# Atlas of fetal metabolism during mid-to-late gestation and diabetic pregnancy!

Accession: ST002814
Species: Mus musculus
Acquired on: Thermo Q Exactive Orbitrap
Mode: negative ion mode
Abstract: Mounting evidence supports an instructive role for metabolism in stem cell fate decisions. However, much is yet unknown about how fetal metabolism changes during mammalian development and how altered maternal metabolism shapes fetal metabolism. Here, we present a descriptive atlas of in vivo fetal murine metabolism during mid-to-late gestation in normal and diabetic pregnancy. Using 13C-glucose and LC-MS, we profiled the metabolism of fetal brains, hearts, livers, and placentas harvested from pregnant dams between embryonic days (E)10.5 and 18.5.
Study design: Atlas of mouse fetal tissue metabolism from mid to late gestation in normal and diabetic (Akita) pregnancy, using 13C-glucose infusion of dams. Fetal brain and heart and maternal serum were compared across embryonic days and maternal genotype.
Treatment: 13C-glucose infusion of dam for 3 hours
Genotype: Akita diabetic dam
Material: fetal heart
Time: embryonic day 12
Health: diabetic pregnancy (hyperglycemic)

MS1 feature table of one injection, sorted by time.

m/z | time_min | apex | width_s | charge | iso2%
310.1282 | 4.97 | 1.6e4 | 51 | - | -
134.0264 | 4.97 | 1.4e4 | 16 | - | -
179.0545 | 4.97 | 1.4e4 | 16 | - | -
155.0445 | 4.97 | 1.4e4 | 25 | - | -
162.0180 | 4.97 | 1.2e4 | 26 | - | -
344.0734 | 5.03 | 1.4e5 | 16 | - | -
346.0892 | 5.03 | 1.2e5 | 16 | - | -
389.0838 | 5.03 | 1.1e5 | 12 | - | -
403.1104 | 5.03 | 8.7e4 | 12 | - | -
337.0428 | 5.03 | 5.8e4 | 29 | - | -
425.1077 | 5.03 | 5.3e4 | 16 | - | -
437.1673 | 5.03 | 5.1e4 | 12 | - | -
158.0442 | 5.03 | 4.8e4 | 34 | - | -
316.1150 | 5.03 | 4.4e4 | 22 | - | -
602.1959 | 5.03 | 3.6e4 | 16 | - | -
549.1663 | 5.03 | 3.5e4 | 35 | - | -
210.0791 | 5.03 | 2.6e4 | 219 | - | -
262.0321 | 5.03 | 2.6e4 | 12 | - | -
433.1210 | 5.03 | 2.6e4 | 12 | - | -
305.0110 | 5.03 | 1.7e4 | 22 | - | -
274.0798 | 5.08 | 1.2e5 | 41 | 2 | -
399.1157 | 5.08 | 9.2e4 | 19 | - | -
355.0533 | 5.08 | 8.7e4 | 12 | - | -
102.0180 | 5.08 | 6.9e4 | 38 | - | -
78.9567 | 5.08 | 6.1e4 | 12 | - | -
516.1585 | 5.08 | 5.0e4 | 19 | - | -
106.0394 | 5.08 | 4.1e4 | 35 | - | -
236.9921 | 5.08 | 4.0e4 | 44 | - | -
738.1843 | 5.08 | 3.5e4 | 16 | - | -
222.0214 | 5.08 | 3.1e4 | 47 | - | -
358.0890 | 5.08 | 3.0e4 | 16 | - | -
727.2460 | 5.08 | 2.7e4 | 19 | - | -
182.9459 | 5.08 | 2.4e4 | 69 | - | -
126.9855 | 5.08 | 2.2e4 | 16 | - | -
217.1069 | 5.08 | 1.7e4 | 56 | - | -
132.9277 | 5.08 | 1.2e4 | 29 | - | -
298.9615 | 5.13 | 2.0e5 | 12 | - | -
325.0348 | 5.13 | 1.8e5 | 19 | - | -
199.0166 | 5.13 | 1.6e5 | 28 | - | -
477.0575 | 5.13 | 1.3e5 | 28 | 1 | -
398.9983 | 5.13 | 1.2e5 | 25 | - | -
716.2033 | 5.13 | 1.1e5 | 19 | 1 | -
411.1269 | 5.13 | 6.4e4 | 47 | - | -
259.1288 | 5.13 | 6.0e4 | 63 | - | -
136.0386 | 5.13 | 5.3e4 | 31 | - | -
503.0537 | 5.13 | 5.0e4 | 31 | - | -
293.1129 | 5.13 | 2.6e4 | 31 | - | -
927.2909 | 5.13 | 2.4e4 | 19 | - | -
99.0066 | 5.13 | 2.2e4 | 63 | - | -
198.8115 | 5.13 | 2.1e4 | 28 | - | -
352.0455 | 5.13 | 2.0e4 | 16 | - | -
193.0338 | 5.13 | 1.7e4 | 22 | - | -
277.0137 | 5.13 | 1.4e4 | 25 | - | -
199.0237 | 5.18 | 2.0e5 | 28 | - | -
632.1699 | 5.18 | 1.9e5 | 121 | - | -
199.0632 | 5.18 | 1.9e5 | 16 | - | -
203.0291 | 5.18 | 1.2e5 | 22 | - | -
225.0326 | 5.18 | 1.1e5 | 37 | - | -
78.9569 | 5.18 | 1.0e5 | 22 | - | -
406.0700 | 5.18 | 7.5e4 | 28 | - | -
99.7706 | 5.18 | 6.9e4 | 25 | - | -
303.0099 | 5.18 | 6.6e4 | 50 | - | -
425.0770 | 5.18 | 4.8e4 | 28 | - | -
459.0476 | 5.18 | 4.5e4 | 22 | - | -
537.0863 | 5.18 | 3.9e4 | 19 | - | -
254.9939 | 5.18 | 3.8e4 | 40 | - | -
184.9333 | 5.18 | 3.4e4 | 82 | - | -
938.2295 | 5.18 | 3.1e4 | 16 | - | -
184.9510 | 5.18 | 2.8e4 | 57 | - | -
86.0231 | 5.18 | 2.6e4 | 124 | - | -
865.1146 | 5.18 | 2.3e4 | 28 | - | -
116.0489 | 5.18 | 2.0e4 | 22 | - | -
229.1066 | 5.18 | 2.0e4 | 57 | - | -
161.0075 | 5.18 | 2.0e4 | 22 | - | -
180.0317 | 5.18 | 1.7e4 | 22 | - | -
166.0210 | 5.18 | 1.7e4 | 150 | - | -
630.1741 | 5.18 | 1.6e4 | 57 | - | -
599.1248 | 5.23 | 2.0e5 | 22 | 1 | -
323.0192 | 5.23 | 1.4e5 | 25 | - | -
398.9851 | 5.23 | 8.3e4 | 19 | - | -
398.8699 | 5.23 | 7.7e4 | 22 | - | -
607.1106 | 5.23 | 6.8e4 | 22 | 1 | -
399.2999 | 5.23 | 5.9e4 | 13 | - | -
317.0166 | 5.23 | 5.1e4 | 15 | - | -
254.5706 | 5.23 | 4.6e4 | 22 | - | -
399.1392 | 5.23 | 3.3e4 | 25 | - | -
204.0288 | 5.23 | 3.2e4 | 47 | - | -
224.0365 | 5.23 | 2.6e4 | 37 | - | -
202.5308 | 5.23 | 2.5e4 | 25 | - | -
79.9647 | 5.23 | 2.4e4 | 25 | - | -
606.1137 | 5.23 | 2.3e4 | 13 | - | -
224.0815 | 5.23 | 2.2e4 | 229 | - | -
182.9819 | 5.23 | 2.0e4 | 22 | - | -
829.1357 | 5.23 | 2.0e4 | 13 | - | -
109.0390 | 5.23 | 1.7e4 | 28 | - | -
94.9912 | 5.23 | 1.7e4 | 51 | - | -
157.0601 | 5.23 | 1.6e4 | 47 | - | -
107.0485 | 5.23 | 1.4e4 | 63 | - | -
399.0525 | 5.28 | 1.9e5 | 31 | - | -
199.0542 | 5.28 | 1.6e5 | 25 | - | -
821.1509 | 5.28 | 1.5e5 | 22 | 1 | -
199.0580 | 5.28 | 1.1e5 | 31 | - | -
199.0751 | 5.28 | 9.9e4 | 12 | - | -
182.9903 | 5.28 | 8.7e4 | 327 | - | -
199.0121 | 5.28 | 7.7e4 | 34 | - | -
191.0078 | 5.28 | 7.4e4 | 22 | - | -
810.2119 | 5.28 | 7.4e4 | 25 | 1 | -
399.2875 | 5.28 | 7.2e4 | 9 | - | -
434.1578 | 5.28 | 6.8e4 | 31 | - | -
637.0801 | 5.28 | 5.8e4 | 25 | - | -
129.0334 | 5.28 | 4.1e4 | 35 | - | -
132.1013 | 5.28 | 3.8e4 | 31 | - | -
629.0926 | 5.28 | 3.6e4 | 28 | - | -
510.1481 | 5.28 | 3.6e4 | 22 | - | -
398.9731 | 5.28 | 3.6e4 | 25 | - | -
412.1188 | 5.28 | 2.5e4 | 34 | - | -
77.0129 | 5.28 | 2.0e4 | 111 | - | -
185.0265 | 5.28 | 1.9e4 | 220 | - | -
859.1016 | 5.28 | 1.9e4 | 15 | - | -
200.0012 | 5.28 | 1.7e4 | 31 | - | -
213.1843 | 5.28 | 1.5e4 | 92 | - | -
832.1945 | 5.34 | 9.0e4 | 28 | 1 | -
265.0084 | 5.34 | 8.7e4 | 50 | - | -
643.0890 | 5.34 | 8.1e4 | 34 | 1 | -
182.9546 | 5.34 | 7.8e4 | 79 | - | -
190.9483 | 5.34 | 7.6e4 | 22 | - | -
843.1332 | 5.34 | 7.4e4 | 28 | 1 | -
633.1731 | 5.34 | 7.2e4 | 121 | 1 | -
182.8968 | 5.34 | 6.3e4 | 37 | - | -
437.0376 | 5.34 | 5.4e4 | 34 | - | -
390.0344 | 5.34 | 4.5e4 | 16 | - | -
297.0132 | 5.34 | 4.3e4 | 40 | - | -
128.9787 | 5.34 | 3.2e4 | 25 | - | -
182.9793 | 5.34 | 2.7e4 | 66 | - | -
191.0367 | 5.34 | 2.5e4 | 25 | - | -
145.0601 | 5.34 | 2.5e4 | 34 | - | -
821.2556 | 5.34 | 2.4e4 | 22 | - | -
659.0611 | 5.34 | 2.2e4 | 22 | - | -
185.1163 | 5.34 | 1.1e4 | 19 | - | -
199.1124 | 5.39 | 2.2e5 | 22 | - | -
99.0069 | 5.39 | 1.4e5 | 31 | - | -
391.0311 | 5.39 | 1.3e5 | 22 | - | -
187.0594 | 5.39 | 9.9e4 | 34 | - | -
315.0013 | 5.39 | 8.1e4 | 22 | - | -
182.9710 | 5.39 | 7.5e4 | 298 | - | -
198.9582 | 5.39 | 4.5e4 | 19 | - | -
398.0522 | 5.39 | 2.9e4 | 16 | - | -
390.9806 | 5.39 | 2.7e4 | 25 | - | -
261.0046 | 5.39 | 2.3e4 | 25 | - | -
854.1742 | 5.39 | 2.2e4 | 28 | - | -
151.0146 | 5.39 | 2.0e4 | 25 | - | -
197.0379 | 5.39 | 1.4e4 | 19 | - | -
285.2695 | 5.39 | 1.2e4 | 28 | - | -
242.0769 | 5.44 | 1.4e5 | 28 | - | -
191.0268 | 5.44 | 7.4e4 | 22 | - | -
173.0550 | 5.44 | 6.9e4 | 35 | - | -
632.1481 | 5.44 | 6.7e4 | 40 | - | -
324.0508 | 5.44 | 6.1e4 | 19 | - | -
112.9593 | 5.44 | 5.4e4 | 279 | - | -
127.0747 | 5.44 | 5.0e4 | 44 | - | -
280.0675 | 5.44 | 3.0e4 | 28 | - | -
190.9822 | 5.44 | 2.9e4 | 28 | - | -
184.9882 | 5.44 | 2.9e4 | 72 | - | -
613.0887 | 5.44 | 2.7e4 | 19 | - | -
433.0188 | 5.44 | 2.7e4 | 19 | - | -
302.0138 | 5.44 | 2.2e4 | 44 | - | -
121.0390 | 5.44 | 1.6e4 | 47 | - | -
166.1100 | 5.44 | 1.6e4 | 44 | - | -
172.9967 | 5.44 | 1.6e4 | 28 | - | -
576.1603 | 5.49 | 1.3e5 | 22 | 1 | -
443.0444 | 5.49 | 7.9e4 | 40 | - | -
146.0805 | 5.49 | 7.1e4 | 28 | - | -
413.0447 | 5.49 | 5.2e4 | 28 | - | -
191.0546 | 5.49 | 3.3e4 | 31 | - | -
798.1859 | 5.49 | 2.6e4 | 12 | - | -
93.0435 | 5.49 | 2.5e4 | 25 | - | -
191.0019 | 5.49 | 2.2e4 | 19 | - | -
239.0162 | 5.49 | 2.1e4 | 37 | - | -
373.0996 | 5.49 | 2.1e4 | 16 | - | -
109.0043 | 5.49 | 2.0e4 | 19 | - | -
485.2800 | 5.54 | 1.5e5 | 34 | 1 | -
152.5329 | 5.54 | 9.0e4 | 31 | - | -
182.9871 | 5.54 | 8.2e4 | 79 | - | -
152.9941 | 5.54 | 7.2e4 | 25 | - | -
547.2801 | 5.54 | 4.3e4 | 34 | - | -
402.1054 | 5.54 | 3.2e4 | 31 | - | -
393.1153 | 5.54 | 3.0e4 | 22 | - | -
129.0126 | 5.54 | 2.9e4 | 41 | - | -
363.1044 | 5.54 | 2.6e4 | 19 | - | -
480.1115 | 5.54 | 2.3e4 | 19 | - | -
279.0972 | 5.54 | 2.1e4 | 25 | - | -
143.0109 | 5.54 | 1.6e4 | 25 | - | -
230.9848 | 5.54 | 1.5e4 | 61 | - | -
148.0316 | 5.54 | 1.5e4 | 41 | - | -
145.1217 | 5.54 | 1.4e4 | 111 | - | -
620.1860 | 5.54 | 1.4e4 | 16 | - | -
480.1378 | 5.60 | 1.3e5 | 25 | 1 | -
239.5654 | 5.60 | 1.3e5 | 28 | 2 | -
373.0011 | 5.60 | 1.1e5 | 25 | - | -
135.9434 | 5.60 | 8.5e4 | 185 | - | -
388.0795 | 5.60 | 8.4e4 | 28 | - | -
182.9336 | 5.60 | 6.8e4 | 35 | - | -
190.9877 | 5.60 | 6.0e4 | 31 | - | -
261.0109 | 5.60 | 5.9e4 | 25 | - | -
422.1407 | 5.60 | 5.2e4 | 25 | - | -
351.0694 | 5.60 | 4.0e4 | 19 | - | -
420.1262 | 5.60 | 3.5e4 | 25 | - | -
129.0005 | 5.60 | 3.4e4 | 31 | - | -
155.0101 | 5.60 | 3.3e4 | 22 | - | -
432.1053 | 5.60 | 2.8e4 | 22 | - | -
182.9394 | 5.60 | 2.7e4 | 44 | - | -
379.0994 | 5.60 | 2.5e4 | 16 | - | -
111.0071 | 5.60 | 2.4e4 | 66 | - | -
305.0004 | 5.60 | 2.4e4 | 28 | - | -
621.2102 | 5.60 | 2.2e4 | 50 | - | -
286.9902 | 5.60 | 2.2e4 | 25 | - | -
598.1419 | 5.60 | 2.0e4 | 16 | - | -
454.0869 | 5.60 | 1.7e4 | 12 | - | -
329.0864 | 5.60 | 1.6e4 | 16 | - | -
335.0939 | 5.60 | 1.4e4 | 13 | - | -
410.0611 | 5.60 | 1.3e4 | 19 | - | -
380.9872 | 5.60 | 1.2e4 | 16 | - | -
294.9920 | 5.65 | 2.1e5 | 28 | - | -
433.1207 | 5.65 | 1.1e5 | 22 | 1 | -
150.0404 | 5.65 | 9.5e4 | 28 | - | -
182.9545 | 5.65 | 7.7e4 | 170 | - | -
128.0700 | 5.65 | 7.0e4 | 29 | - | -
293.9958 | 5.65 | 5.5e4 | 32 | - | -
425.1031 | 5.65 | 5.0e4 | 22 | - | -
435.0870 | 5.65 | 4.5e4 | 22 | - | -
398.0984 | 5.65 | 4.3e4 | 19 | - | -
372.9690 | 5.65 | 4.2e4 | 25 | - | -
374.1009 | 5.65 | 3.1e4 | 29 | - | -
213.0003 | 5.65 | 3.0e4 | 28 | - | -
184.9510 | 5.65 | 2.7e4 | 92 | - | -
326.9822 | 5.65 | 2.6e4 | 25 | - | -
356.0903 | 5.65 | 2.1e4 | 22 | - | -
126.0015 | 5.65 | 1.8e4 | 25 | - | -
784.1466 | 5.70 | 1.1e5 | 25 | 1 | -
185.0555 | 5.70 | 3.8e4 | 29 | - | -
230.0090 | 5.70 | 3.1e4 | 25 | - | -
184.9306 | 5.70 | 2.8e4 | 54 | - | -
171.0760 | 5.70 | 2.7e4 | 63 | - | -
167.0521 | 5.70 | 2.3e4 | 48 | - | -
227.0911 | 5.70 | 2.1e4 | 54 | - | -
455.0948 | 5.70 | 2.0e4 | 16 | - | -
191.0508 | 5.70 | 1.9e4 | 31 | - | -
134.9595 | 5.70 | 1.3e4 | 51 | - | -
105.0177 | 5.75 | 2.2e5 | 29 | - | -
206.0453 | 5.75 | 1.3e5 | 38 | - | -
250.0354 | 5.75 | 1.0e5 | 35 | - | -
168.0763 | 5.75 | 8.6e4 | 25 | - | -
151.0244 | 5.75 | 8.3e4 | 32 | - | -
233.0766 | 5.75 | 7.0e4 | 29 | - | -
122.9659 | 5.75 | 6.5e4 | 38 | - | -
391.5696 | 5.75 | 4.8e4 | 25 | - | -
377.1401 | 5.75 | 4.7e4 | 35 | - | -
215.0546 | 5.75 | 4.5e4 | 57 | - | -
192.0864 | 5.75 | 3.0e4 | 29 | - | -
188.9377 | 5.75 | 3.0e4 | 35 | - | -
241.0494 | 5.75 | 2.7e4 | 31 | - | -
215.0459 | 5.75 | 2.7e4 | 32 | - | -
355.0963 | 5.75 | 2.5e4 | 29 | - | -
166.9557 | 5.75 | 2.3e4 | 38 | - | -
140.9764 | 5.75 | 2.2e4 | 35 | - | -
365.1202 | 5.75 | 2.0e4 | 19 | - | -
302.1343 | 5.75 | 1.9e4 | 22 | - | -
215.0328 | 5.75 | 1.9e4 | 26 | - | -
601.3361 | 5.75 | 1.9e4 | 16 | - | -
166.0601 | 5.75 | 1.9e4 | 64 | - | -
421.1663 | 5.75 | 1.6e4 | 19 | - | -
172.0225 | 5.75 | 1.6e4 | 16 | - | -
266.0096 | 5.75 | 1.4e4 | 13 | - | -
404.1114 | 5.75 | 1.2e4 | 16 | - | -
242.1133 | 5.75 | 1.1e4 | 13 | - | -
420.1426 | 5.81 | 1.9e5 | 35 | 1 | -
149.0438 | 5.81 | 1.8e5 | 29 | - | -
165.0752 | 5.81 | 1.4e5 | 26 | - | -
135.0433 | 5.81 | 1.1e5 | 38 | - | -
184.9663 | 5.81 | 5.1e4 | 19 | - | -
143.0445 | 5.81 | 3.5e4 | 29 | - | -
189.0028 | 5.81 | 2.9e4 | 26 | - | -
290.0279 | 5.81 | 2.4e4 | 29 | - | -
272.0175 | 5.81 | 2.2e4 | 29 | - | -
296.0722 | 5.81 | 2.1e4 | 19 | - | -
442.1238 | 5.81 | 1.9e4 | 28 | - | -
94.9913 | 5.81 | 1.9e4 | 51 | - | -
310.1282 | 5.81 | 1.7e4 | 41 | - | -
226.0376 | 5.81 | 1.5e4 | 13 | - | -
262.1435 | 5.81 | 1.5e4 | 47 | - | -
132.0285 | 5.86 | 1.3e5 | 38 | 1 | -
128.0085 | 5.86 | 1.2e5 | 26 | - | -
140.9846 | 5.86 | 1.1e5 | 35 | - | -
143.0333 | 5.86 | 8.3e4 | 51 | - | -
212.0218 | 5.86 | 5.4e4 | 19 | - | -
193.0492 | 5.86 | 4.7e4 | 32 | - | -
145.0601 | 5.86 | 4.1e4 | 32 | - | -
205.0812 | 5.86 | 3.5e4 | 26 | - | -
201.0864 | 5.86 | 3.2e4 | 29 | - | -
177.0390 | 5.86 | 3.0e4 | 38 | - | -
218.0291 | 5.86 | 2.7e4 | 32 | - | -
154.0468 | 5.86 | 2.4e4 | 23 | - | -
114.0221 | 5.86 | 2.2e4 | 29 | - | -
114.0580 | 5.86 | 2.1e4 | 19 | - | -
206.0652 | 5.86 | 2.0e4 | 26 | - | -
243.0861 | 5.86 | 1.9e4 | 102 | - | -
342.1325 | 5.86 | 1.7e4 | 26 | - | -
254.0327 | 5.86 | 1.6e4 | 13 | - | -
386.1802 | 5.86 | 1.5e4 | 44 | - | -
149.0591 | 5.86 | 1.4e4 | 26 | - | -
246.1082 | 5.86 | 1.3e4 | 19 | - | -
127.0496 | 5.86 | 1.2e4 | 54 | - | -
260.1280 | 5.86 | 1.1e4 | 35 | - | -
170.9953 | 5.91 | 1.7e5 | 32 | - | -
88.0388 | 5.91 | 8.9e4 | 29 | - | -
187.1072 | 5.91 | 7.8e4 | 26 | - | -
131.0445 | 5.91 | 7.8e4 | 26 | - | -
300.0380 | 5.91 | 6.8e4 | 29 | - | -
114.0406 | 5.91 | 6.7e4 | 19 | - | -
172.9563 | 5.91 | 6.7e4 | 32 | - | -
114.0675 | 5.91 | 6.4e4 | 26 | - | -
142.0128 | 5.91 | 3.8e4 | 26 | - | -
114.0498 | 5.91 | 3.7e4 | 19 | - | -
114.0587 | 5.91 | 3.4e4 | 22 | - | -
182.9961 | 5.91 | 3.0e4 | 38 | - | -
172.0450 | 5.91 | 2.2e4 | 19 | - | -
329.1227 | 5.91 | 2.0e4 | 29 | - | -
308.0561 | 5.91 | 1.9e4 | 22 | - | -
152.0197 | 5.91 | 1.8e4 | 13 | - | -
358.1061 | 5.91 | 1.8e4 | 22 | - | -
198.9529 | 5.91 | 1.8e4 | 26 | - | -
238.0296 | 5.91 | 1.7e4 | 13 | - | -
247.0811 | 5.91 | 1.6e4 | 22 | - | -
154.0240 | 5.91 | 1.6e4 | 29 | - | -
264.1076 | 5.91 | 1.4e4 | 26 | - | -
292.0460 | 5.91 | 1.3e4 | 19 | - | -
196.0271 | 5.91 | 1.2e4 | 13 | - | -
383.1208 | 5.97 | 1.8e5 | 16 | 1 | -
242.0396 | 5.97 | 8.4e4 | 19 | - | -
413.1344 | 5.97 | 8.1e4 | 19 | 1 | -
362.0761 | 5.97 | 7.6e4 | 19 | - | -
405.1023 | 5.97 | 4.9e4 | 13 | - | -
215.0911 | 5.97 | 4.5e4 | 38 | - | -
334.9898 | 5.97 | 4.5e4 | 16 | - | -
354.0301 | 5.97 | 4.3e4 | 16 | - | -
116.9268 | 5.97 | 3.7e4 | 16 | - | -
594.2078 | 5.97 | 3.4e4 | 13 | - | -
341.2177 | 5.97 | 2.9e4 | 19 | - | -
218.0210 | 5.97 | 2.8e4 | 19 | - | -
241.0929 | 5.97 | 2.7e4 | 25 | - | -
277.0850 | 5.97 | 2.5e4 | 25 | - | -
308.0115 | 5.97 | 2.5e4 | 16 | - | -
258.1812 | 5.97 | 2.4e4 | 29 | - | -
317.1102 | 5.97 | 2.3e4 | 13 | - | -
162.0391 | 5.97 | 2.2e4 | 35 | - | -
336.0586 | 5.97 | 2.1e4 | 19 | - | -
115.0514 | 5.97 | 2.0e4 | 23 | - | -
155.0333 | 5.97 | 1.6e4 | 22 | - | -
214.0699 | 5.97 | 1.3e4 | 19 | - | -
167.0115 | 6.02 | 7.3e4 | 22 | - | -
282.0831 | 6.02 | 6.4e4 | 28 | - | -
135.0225 | 6.02 | 6.3e4 | 13 | - | -
180.5337 | 6.02 | 3.5e4 | 25 | - | -
114.0417 | 6.02 | 2.9e4 | 29 | - | -
348.0852 | 6.02 | 2.4e4 | 16 | - | -
178.0530 | 6.02 | 2.1e4 | 22 | - | -
193.0340 | 6.02 | 1.7e4 | 41 | - | -
182.9760 | 6.02 | 1.7e4 | 47 | - | -
163.0383 | 6.02 | 1.6e4 | 32 | - | -
106.0394 | 6.02 | 1.5e4 | 35 | - | -
137.9849 | 6.07 | 9.2e4 | 19 | - | -
363.1521 | 6.07 | 6.8e4 | 19 | - | -
205.0701 | 6.07 | 5.6e4 | 22 | - | -
552.2571 | 6.07 | 3.4e4 | 13 | - | -
252.0647 | 6.07 | 3.0e4 | 22 | - | -
290.0868 | 6.07 | 2.8e4 | 25 | - | -
296.0861 | 6.07 | 2.2e4 | 22 | - | -
304.0789 | 6.07 | 2.1e4 | 13 | - | -
169.0487 | 6.07 | 2.1e4 | 25 | - | -
299.0966 | 6.07 | 2.0e4 | 13 | - | -
349.0806 | 6.07 | 2.0e4 | 19 | - | -
157.0128 | 6.07 | 1.9e4 | 22 | - | -
114.0180 | 6.07 | 1.8e4 | 47 | - | -
202.0820 | 6.07 | 1.8e4 | 26 | - | -
174.0361 | 6.07 | 1.5e4 | 16 | - | -
156.0763 | 6.07 | 1.4e4 | 16 | - | -
169.1216 | 6.07 | 1.2e4 | 19 | - | -
341.1700 | 6.13 | 2.1e5 | 19 | 1 | -
175.0709 | 6.13 | 6.8e4 | 22 | - | -
159.0758 | 6.13 | 6.1e4 | 22 | - | -
159.0394 | 6.13 | 5.8e4 | 19 | - | -
211.0379 | 6.13 | 5.3e4 | 25 | - | -
174.0757 | 6.13 | 3.1e4 | 35 | - | -
339.1900 | 6.13 | 2.8e4 | 16 | - | -
243.0262 | 6.13 | 2.7e4 | 19 | - | -
132.0649 | 6.13 | 2.6e4 | 32 | - | -
232.0926 | 6.13 | 2.6e4 | 42 | - | -
182.9440 | 6.13 | 2.3e4 | 32 | - | -
160.0233 | 6.13 | 2.3e4 | 51 | - | -
244.1177 | 6.13 | 1.9e4 | 45 | - | -
